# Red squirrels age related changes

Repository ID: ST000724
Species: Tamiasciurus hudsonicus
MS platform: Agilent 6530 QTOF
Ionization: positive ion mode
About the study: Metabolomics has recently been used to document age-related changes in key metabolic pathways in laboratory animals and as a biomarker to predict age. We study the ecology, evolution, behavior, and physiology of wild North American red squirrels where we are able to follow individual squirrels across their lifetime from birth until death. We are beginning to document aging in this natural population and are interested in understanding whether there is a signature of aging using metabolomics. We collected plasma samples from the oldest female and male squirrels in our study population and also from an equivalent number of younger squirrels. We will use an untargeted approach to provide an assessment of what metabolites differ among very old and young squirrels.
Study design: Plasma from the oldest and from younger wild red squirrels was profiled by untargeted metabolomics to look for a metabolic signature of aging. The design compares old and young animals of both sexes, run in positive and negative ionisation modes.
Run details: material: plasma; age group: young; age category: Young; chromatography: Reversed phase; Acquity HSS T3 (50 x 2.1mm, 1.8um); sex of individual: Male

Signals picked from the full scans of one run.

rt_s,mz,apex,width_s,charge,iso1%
1461,435.773,5.6e3,6,2,62
1461,431.749,4.8e3,5,2,69
1461,835.030,3.7e3,5,-,-
1461,385.168,3.3e3,4,1,25
1461,741.544,3.1e3,3,-,-
1461,430.749,2.9e3,4,2,53
1461,764.525,1.4e4,3,1,48
1461,772.572,6.7e3,7,1,37
1461,435.768,6.4e3,5,2,54
1461,835.564,5.9e3,4,-,-
1461,836.034,3.8e3,7,2,82
1461,838.550,3.3e3,4,2,104
1461,444.759,3.1e3,4,2,56
1462,423.767,9.6e3,4,2,50
1462,739.573,8.8e3,4,-,-
1462,765.524,6.8e3,4,-,-
1462,591.263,4.8e3,13,1,45
1462,378.273,3.5e3,3,2,46
1462,478.330,1.0e4,7,1,28
1462,814.547,9.4e3,6,2,56
1462,823.534,4.7e3,9,2,94
1462,432.755,4.5e3,3,2,46
1463,361.168,4.8e3,4,1,23
1463,801.541,1.2e4,3,2,97
1463,811.023,6.1e3,5,1,42
1464,790.560,3.2e3,6,1,63
1465,740.525,3.8e3,3,1,45
1465,720.555,3.5e3,3,1,38
1465,790.043,3.4e3,4,-,-
1470,716.522,9.8e3,4,-,-
1470,777.543,1.4e4,4,2,96
1470,833.587,1.3e4,6,-,-
1470,787.029,5.8e3,4,2,99
1470,717.535,4.5e3,3,1,30
1470,854.568,3.6e3,5,1,59
1470,788.024,3.1e3,5,-,-
1471,804.553,1.3e4,4,1,76
1471,778.041,1.1e4,4,2,76
1471,478.329,1.1e4,4,1,22
1471,754.574,5.4e3,4,1,54
1471,790.542,5.2e3,2,-,-
1471,591.263,4.6e3,4,1,37
1471,407.748,4.6e3,4,2,59
1471,141.960,3.5e3,6,-,-
1471,399.764,3.5e3,3,2,31
1471,406.747,3.3e3,4,2,50
1471,420.260,2.9e3,4,1,44
1471,789.543,2.7e3,5,-,-
1471,756.561,2.9e3,6,-,-
1471,410.763,2.7e3,5,2,51
1472,125.986,1.6e4,5,-,-
1472,802.549,1.1e4,3,2,100
1472,143.959,1.1e4,5,-,-
1472,184.986,8.5e3,5,-,-
1472,168.983,7.8e3,5,1,19
1472,814.568,5.4e3,4,-,-
1472,812.037,5.1e3,5,-,-
1472,806.057,3.7e3,3,-,-
1472,743.602,3.5e3,3,1,50
1472,423.770,1.8e4,3,2,49
1472,820.584,1.1e4,4,1,52
1472,424.271,1.0e4,4,2,34
1472,84.960,7.6e3,5,-,-
1472,827.557,5.4e3,4,2,107
1472,812.565,5.2e3,4,-,-
1472,99.969,3.6e3,5,-,-
1472,361.168,3.5e3,4,-,-
1472,432.756,2.8e3,4,-,-
1472,837.046,2.8e3,4,1,66
1473,772.582,1.0e4,5,1,49
1473,730.574,5.0e3,4,1,49
1473,766.540,1.4e4,5,1,48
1473,768.582,1.4e4,4,1,49
1473,815.560,6.6e3,4,2,94
1473,824.547,3.8e3,5,2,99
1477,803.557,1.3e4,7,2,97
1477,812.547,7.7e3,5,2,78
1477,783.037,2.9e3,3,-,-
1478,504.346,8.2e3,9,1,33
1478,764.528,7.1e3,4,1,49
1478,337.168,5.8e3,11,-,-
1478,420.757,4.5e3,8,2,52
1478,805.058,3.5e3,11,-,-
1478,431.388,1.4e4,4,1,29
1478,430.381,6.8e3,3,-,-
1478,859.602,5.6e3,7,-,-
1478,748.533,5.3e3,4,1,50
1478,617.278,4.7e3,10,1,43
1478,419.757,3.1e3,5,-,-
1479,184.985,1.2e4,4,1,9
1479,84.960,1.1e4,4,-,-
1479,385.279,6.7e3,4,2,47
1479,99.969,6.0e3,3,-,-
1479,141.959,5.2e3,4,-,-
1479,842.566,4.6e3,4,1,67
1479,777.065,4.2e3,4,2,107
1479,140.995,3.9e3,4,-,-
1479,143.959,1.5e4,4,-,-
1479,168.982,1.0e4,4,1,19
1479,145.955,7.0e3,3,-,-
